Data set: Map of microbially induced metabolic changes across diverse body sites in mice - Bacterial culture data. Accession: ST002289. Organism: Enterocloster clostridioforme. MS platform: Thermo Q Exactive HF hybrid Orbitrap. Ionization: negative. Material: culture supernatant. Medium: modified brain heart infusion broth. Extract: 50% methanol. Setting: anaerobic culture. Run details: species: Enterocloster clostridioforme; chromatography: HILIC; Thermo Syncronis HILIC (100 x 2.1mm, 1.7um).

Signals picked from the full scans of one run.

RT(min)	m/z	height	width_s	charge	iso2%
8.76	296.819	3.9e4	3	-	-
8.76	203.103	3.7e4	4	-	-
8.76	188.941	3.7e4	4	-	-
8.76	243.930	3.6e4	3	-	-
8.76	395.239	3.1e4	3	-	-
8.76	382.074	2.3e4	4	-	-
8.76	241.891	2.1e4	6	-	-
8.76	386.275	1.8e4	3	-	-
8.76	129.019	1.7e4	7	-	-
8.76	186.933	1.7e4	3	-	-
8.76	198.894	1.5e4	5	-	-
8.76	314.904	1.4e4	3	-	-
8.76	390.868	1.4e4	5	-	-
8.76	227.936	1.3e4	3	-	-
8.76	198.917	1.2e4	3	-	-
8.76	195.886	9.7e3	3	-	-
8.77	216.927	7.1e4	4	-	-
8.77	88.988	7.1e4	5	-	-
8.77	292.922	6.2e4	3	-	-
8.77	163.060	5.3e4	124	-	-
8.77	57.975	5.0e4	10	-	-
8.77	198.892	4.9e4	4	-	-
8.77	216.853	3.7e4	6	-	-
8.77	504.145	3.0e4	5	1	-
8.77	237.896	2.4e4	3	-	-
8.77	180.930	2.1e4	6	-	-
8.77	80.963	2.0e4	5	-	-
8.77	185.946	1.9e4	3	-	-
8.77	224.881	1.7e4	3	-	-
8.77	375.150	1.7e4	2	-	-
8.77	133.014	1.7e4	5	-	-
8.77	101.024	1.6e4	7	-	-
8.77	186.964	1.6e4	3	-	-
8.77	157.930	1.3e4	3	-	-
8.77	179.884	1.3e4	3	-	-
8.77	288.107	1.2e4	8	-	-
8.77	132.946	1.2e4	6	-	-
8.77	159.029	1.2e4	7	-	-
8.77	111.008	1.1e4	4	-	-
8.77	190.017	1.0e4	6	-	-
8.77	115.003	9.7e3	6	-	-
8.77	246.061	9.3e3	6	-	-
8.78	208.916	8.7e4	5	-	-
8.78	165.018	8.5e4	9	1	-
8.78	161.045	6.1e4	11	-	-
8.78	278.897	4.7e4	4	-	-
8.78	145.014	2.6e4	6	-	-
8.78	149.045	2.3e4	7	-	-
8.78	402.197	2.0e4	3	-	-
8.78	248.908	1.7e4	5	-	-
8.78	251.876	1.5e4	3	-	-
8.78	260.887	1.3e4	4	-	-
8.78	180.921	1.3e4	4	-	-
8.78	330.869	1.3e4	3	-	-
8.78	112.040	1.0e4	8	-	-
8.78	306.967	1.0e4	5	-	-
8.78	304.066	9.4e3	5	-	-
8.78	230.919	9.1e3	4	-	-
8.79	251.912	8.2e4	6	-	-
8.79	137.035	6.2e4	75	1	-
8.79	215.066	2.2e4	8	-	-
8.79	515.317	2.1e4	3	-	-
8.79	403.134	1.8e4	6	1	-
8.79	550.189	1.7e4	4	-	-
8.79	549.177	1.7e4	3	-	-
8.79	503.208	1.3e4	3	-	-
8.79	119.975	1.2e4	8	-	-
8.79	171.065	9.2e3	9	-	-
8.81	275.124	7.5e4	3	-	-
8.81	296.064	6.3e4	9	1	29
8.81	178.948	6.3e4	8	-	-
8.81	96.952	4.1e4	5	-	-
8.81	304.912	3.7e4	6	-	-
8.81	242.942	3.6e4	10	-	-
8.81	531.192	2.4e4	6	1	-
8.81	121.029	1.7e4	9	-	-
8.81	78.972	1.5e4	5	-	-
8.81	372.260	1.0e4	2	-	-
8.82	282.156	8.1e4	3	1	-
8.82	114.934	3.7e4	81	-	-
8.82	195.905	1.3e4	8	-	-
8.83	118.926	2.1e4	62	-	-
8.84	174.913	1.6e4	6	-	-
8.84	301.198	1.5e4	3	-	-
8.86	171.910	7.3e4	13	-	-
8.86	273.192	2.1e4	3	-	-
8.86	398.250	1.1e4	3	-	-
8.86	229.951	1.1e4	45	-	-
8.88	100.914	2.0e4	10	-	-
8.89	530.292	1.8e4	2	-	-
8.89	146.927	1.2e4	5	-	-
8.92	134.864	6.7e4	5	-	-
8.92	136.862	2.5e4	4	-	-
8.92	157.967	2.2e4	25	-	-
8.92	172.946	1.7e4	21	-	-
8.92	244.967	1.0e4	20	-	-
8.93	134.865	4.5e4	5	-	-
8.93	188.949	2.9e4	14	-	-
8.93	117.924	1.8e4	7	-	-
8.93	569.681	1.3e4	5	2	-
8.93	177.902	9.3e3	17	-	-
8.95	273.977	2.0e4	17	1	-
8.96	202.957	1.3e4	27	-	-
8.96	261.977	9.8e3	18	-	-
8.97	100.926	5.2e4	3	-	-
8.97	578.686	3.9e4	5	2	-
9.00	243.967	9.0e4	22	-	-
9.00	100.926	6.2e4	3	-	-
9.00	136.862	1.9e4	4	-	-
9.00	101.924	1.2e4	11	-	-
9.00	173.962	1.2e4	30	-	-
9.01	145.931	4.0e4	38	-	-
9.01	100.914	2.3e4	17	-	-
9.01	115.897	2.1e4	22	-	-
9.01	245.946	1.4e4	46	-	-
9.02	100.926	5.7e4	5	-	-
9.06	119.924	1.8e4	16	-	-
9.07	117.919	8.6e4	33	-	-
9.07	116.035	3.1e4	7	-	-
9.07	101.924	1.6e4	63	-	-
9.10	134.865	2.8e4	10	-	-
9.10	144.890	1.1e4	24	-	-
9.11	97.931	3.1e4	21	-	-
9.11	83.930	1.4e4	13	-	-
9.12	331.106	2.4e4	14	-	-
9.12	158.900	1.1e4	11	-	-
9.13	101.941	2.9e4	26	-	-
9.15	146.921	5.5e4	88	-	-
9.19	100.926	5.6e4	3	-	-
9.19	144.955	1.0e4	36	-	-
9.20	100.952	2.0e4	17	-	-
9.24	100.914	2.3e4	9	-	-
9.25	174.925	1.4e4	56	-	-
9.25	83.930	1.4e4	9	-	-
9.27	100.926	6.9e4	8	-	-
9.27	183.933	6.1e4	52	-	-
9.27	100.952	2.3e4	9	-	-
9.27	119.924	1.6e4	13	-	-
9.32	129.936	3.4e4	81	-	-
9.32	101.941	2.9e4	15	-	-
9.34	100.926	6.3e4	3	-	-
9.34	100.952	2.1e4	21	-	-
9.34	102.937	1.9e4	72	-	-
9.35	115.897	1.8e4	29	-	-
9.36	97.931	2.9e4	19	-	-
9.36	115.944	1.9e4	14	-	-
9.37	100.914	2.1e4	11	-	-
9.39	189.920	2.7e4	99	-	-
9.39	155.873	1.3e4	49	-	-
9.40	100.926	6.1e4	5	-	-
9.40	119.924	1.5e4	8	-	-
9.40	158.900	1.2e4	32	-	-
9.40	144.955	1.1e4	31	-	-
9.41	160.935	1.8e4	73	-	-
9.41	144.891	1.1e4	61	-	-
9.43	117.919	7.9e4	32	-	-
9.43	145.926	2.0e4	84	-	-
9.43	146.927	2.0e4	59	-	-
9.45	100.926	6.1e4	7	-	-
9.46	116.035	3.5e4	20	-	-
9.51	119.924	1.3e4	20	-	-
9.51	286.094	1.2e4	66	-	-
9.53	100.914	2.0e4	12	-	-
9.53	313.835	1.1e4	65	-	-
9.54	224.802	1.9e4	62	-	-
9.58	179.055	2.8e4	3	-	-
9.62	135.894	6.5e4	102	-	-
9.62	145.931	2.0e4	13	-	-
9.63	116.035	3.6e4	14	-	-
9.63	136.892	1.5e4	92	-	-
9.63	84.938	1.0e4	28	-	-
9.64	100.926	5.6e4	10	1	-
9.64	101.941	2.8e4	3	-	-
9.64	142.050	2.2e4	196	-	-
9.65	331.103	9.6e3	5	-	-
9.67	100.952	1.8e4	3	-	-
9.68	100.926	4.9e4	4	-	-
9.70	101.941	2.5e4	3	-	-
9.72	328.808	3.1e4	72	-	-
9.72	137.891	2.0e4	80	-	-
9.73	117.055	1.2e4	90	-	-
9.74	100.914	1.8e4	20	-	-
9.74	179.055	1.8e4	8	-	-
9.74	115.943	1.6e4	31	-	-
9.74	115.897	1.6e4	28	-	-
9.75	100.926	4.7e4	4	-	-
9.75	312.835	4.2e4	72	1	-
9.75	100.952	1.8e4	25	-	-
9.75	331.106	1.6e4	13	1	-
9.77	116.035	3.3e4	4	-	-
9.77	121.904	1.5e4	92	-	-
9.77	352.852	1.2e4	74	-	-
9.78	100.926	4.8e4	4	-	-
9.80	101.941	2.5e4	6	-	-
9.80	179.891	1.2e4	74	-	-
9.82	100.926	4.8e4	3	-	-
9.82	145.931	1.6e4	14	-	-
9.86	119.924	1.1e4	22	-	-
9.87	101.941	2.2e4	10	-	-
9.88	96.969	3.2e4	4	-	-
